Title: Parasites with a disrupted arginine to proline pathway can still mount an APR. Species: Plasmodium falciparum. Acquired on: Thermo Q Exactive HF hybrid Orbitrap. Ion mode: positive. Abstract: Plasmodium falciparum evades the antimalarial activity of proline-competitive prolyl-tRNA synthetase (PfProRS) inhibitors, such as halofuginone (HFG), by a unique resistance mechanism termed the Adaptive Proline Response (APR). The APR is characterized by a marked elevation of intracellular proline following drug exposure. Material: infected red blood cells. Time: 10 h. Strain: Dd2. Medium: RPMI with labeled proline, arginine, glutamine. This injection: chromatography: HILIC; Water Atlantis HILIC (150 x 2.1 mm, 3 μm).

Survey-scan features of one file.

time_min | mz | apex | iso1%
2.01 | 488.299 | 7.7e5 | 40
2.01 | 201.232 | 4.0e5 | -
2.01 | 125.090 | 1.6e6 | -
2.01 | 420.346 | 5.3e5 | -
2.03 | 196.169 | 3.2e6 | -
2.03 | 271.107 | 1.3e6 | -
2.03 | 417.189 | 5.6e5 | 25
2.03 | 478.196 | 5.5e5 | -
2.04 | 269.128 | 3.5e6 | 18
2.04 | 237.992 | 7.1e5 | -
2.04 | 369.078 | 6.1e5 | 31
2.04 | 409.330 | 3.8e5 | 43
2.04 | 284.294 | 1.5e6 | 20
2.04 | 354.335 | 1.3e6 | 20
2.04 | 310.060 | 1.3e6 | -
2.04 | 192.138 | 1.1e6 | 15
2.04 | 287.138 | 8.4e5 | 20
2.04 | 451.171 | 6.8e5 | -
2.04 | 367.335 | 6.4e5 | -
2.05 | 474.247 | 9.8e5 | 31
2.05 | 390.312 | 6.0e5 | 27
2.05 | 327.263 | 5.2e5 | 24
2.05 | 249.205 | 4.7e5 | -
2.05 | 223.976 | 3.9e5 | -
2.05 | 350.325 | 3.7e5 | -
2.06 | 352.320 | 2.3e6 | 24
2.06 | 717.612 | 1.4e6 | 54
2.06 | 280.263 | 6.6e5 | 23
2.06 | 277.200 | 6.4e5 | -
2.06 | 171.138 | 6.3e5 | -
2.06 | 294.227 | 4.9e5 | -
2.06 | 336.310 | 4.5e5 | -
2.06 | 537.534 | 4.0e5 | -
2.06 | 224.091 | 3.8e5 | -
2.06 | 336.201 | 3.7e5 | -
2.06 | 159.157 | 8.8e5 | -
2.07 | 297.132 | 1.6e6 | 17
2.07 | 336.325 | 1.4e6 | 25
2.07 | 329.148 | 1.4e6 | -
2.07 | 291.252 | 9.1e5 | -
